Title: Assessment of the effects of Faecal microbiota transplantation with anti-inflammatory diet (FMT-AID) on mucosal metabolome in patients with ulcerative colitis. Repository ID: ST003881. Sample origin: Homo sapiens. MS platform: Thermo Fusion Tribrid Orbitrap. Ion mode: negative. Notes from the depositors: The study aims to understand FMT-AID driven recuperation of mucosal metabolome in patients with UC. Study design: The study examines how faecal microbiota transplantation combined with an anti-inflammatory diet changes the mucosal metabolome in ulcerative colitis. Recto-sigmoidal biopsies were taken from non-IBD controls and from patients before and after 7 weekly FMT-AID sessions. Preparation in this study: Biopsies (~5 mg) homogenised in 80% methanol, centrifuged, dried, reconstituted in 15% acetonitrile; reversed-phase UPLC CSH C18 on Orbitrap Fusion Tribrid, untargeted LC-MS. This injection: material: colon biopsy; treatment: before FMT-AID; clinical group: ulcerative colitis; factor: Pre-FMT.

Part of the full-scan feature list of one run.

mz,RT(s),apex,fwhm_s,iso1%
582.8812,410,7.9e3,41,-
330.9210,410,7.0e3,16,-
351.9048,410,7.0e3,53,-
231.8714,410,6.8e3,25,-
131.9473,410,6.7e3,20,-
103.9200,410,6.6e3,73,-
146.9232,411,4.2e4,25,-
175.9594,411,3.9e4,320,-
531.2787,411,3.0e4,11,-
442.2310,411,1.6e4,11,-
743.4062,411,1.3e4,7,-
229.1083,411,1.1e4,21,-
154.9961,411,9.4e3,130,-
336.0431,411,6.8e3,27,-
465.5832,411,6.8e3,11,-
224.9993,411,6.2e3,14,-
286.9085,411,5.5e3,12,-
413.2046,413,2.4e4,9,-
89.0335,413,1.1e4,46,-
305.0182,413,9.6e3,89,-
668.0957,413,5.0e3,16,-
362.8753,413,5.0e3,9,-
215.0926,415,1.9e4,30,-
463.1835,415,1.2e4,7,-
458.8618,415,6.2e3,52,-
159.9792,415,6.2e3,21,-
91.0130,417,4.2e4,9,-
152.9784,417,3.1e4,295,-
344.1828,417,1.2e4,14,-
176.9521,417,1.2e4,279,-
233.9105,417,7.3e3,20,-
174.9814,417,6.6e3,80,-
433.1730,419,2.3e4,9,-
218.0493,419,2.2e4,30,-
219.9516,419,1.8e4,160,-
324.5296,419,7.5e3,37,-
111.0450,419,6.1e3,12,-
283.1554,419,5.6e3,20,-
149.0607,419,5.3e3,16,-
727.2699,420,2.4e4,7,-
188.0751,420,1.8e4,7,-
316.1880,420,1.8e4,9,-
450.0802,420,1.6e4,80,-
259.1301,420,1.2e4,14,-
182.0751,420,8.6e3,185,-
327.8594,420,7.5e3,30,-
112.0038,420,7.1e3,30,-
213.0769,420,5.9e3,20,-
661.8710,422,5.6e4,11,65
652.2952,422,1.5e4,11,-
510.2573,422,1.3e4,7,-
91.2348,422,1.0e4,46,-
112.9723,422,1.0e4,114,-
160.8926,422,7.0e3,23,-
100.0038,422,7.0e3,28,-
150.0559,422,6.9e3,48,-
115.0035,422,6.8e3,28,-
174.9307,422,6.5e3,55,-
68.9955,422,5.7e3,21,-
134.8649,422,5.5e3,16,-
90.9941,424,4.9e4,43,-
394.1622,424,3.8e4,11,22
784.4947,424,3.1e4,9,32
239.0563,424,1.8e4,9,-
614.3525,424,1.5e4,7,-
576.2358,424,1.2e4,9,-
142.9289,424,9.9e3,338,-
229.1446,424,8.3e3,53,-
193.0718,424,7.9e3,34,-
184.0979,424,7.6e3,28,-
283.9133,424,6.8e3,18,-
177.9031,424,6.7e3,11,-
196.0615,424,6.1e3,30,-
210.0408,424,6.1e3,23,-
363.1200,426,8.3e4,9,40
151.0399,426,3.8e4,189,-
615.3471,426,3.4e4,7,-
172.9579,426,1.1e4,217,-
299.9243,426,1.1e4,103,-
89.0151,426,1.1e4,116,-
403.8787,426,7.9e3,73,-
241.1195,427,7.9e4,11,10
233.0069,427,2.0e4,25,-
585.3986,427,1.1e4,7,-
173.0091,427,6.2e3,43,-
230.9559,429,5.5e4,258,-
91.0132,429,3.8e4,12,-
401.2408,429,3.0e4,11,-
602.3162,429,2.5e4,7,-
606.2533,429,1.6e4,7,-
253.9188,429,1.2e4,171,-
197.0222,429,6.3e3,12,-
112.9990,431,2.1e4,50,-
375.1311,431,2.0e4,7,-
731.8327,431,1.9e4,20,77
406.1357,431,1.3e4,169,-
609.2531,431,9.6e3,7,-
421.1368,433,4.1e4,9,-
401.2045,433,2.2e4,9,-
226.0697,433,1.5e4,9,-
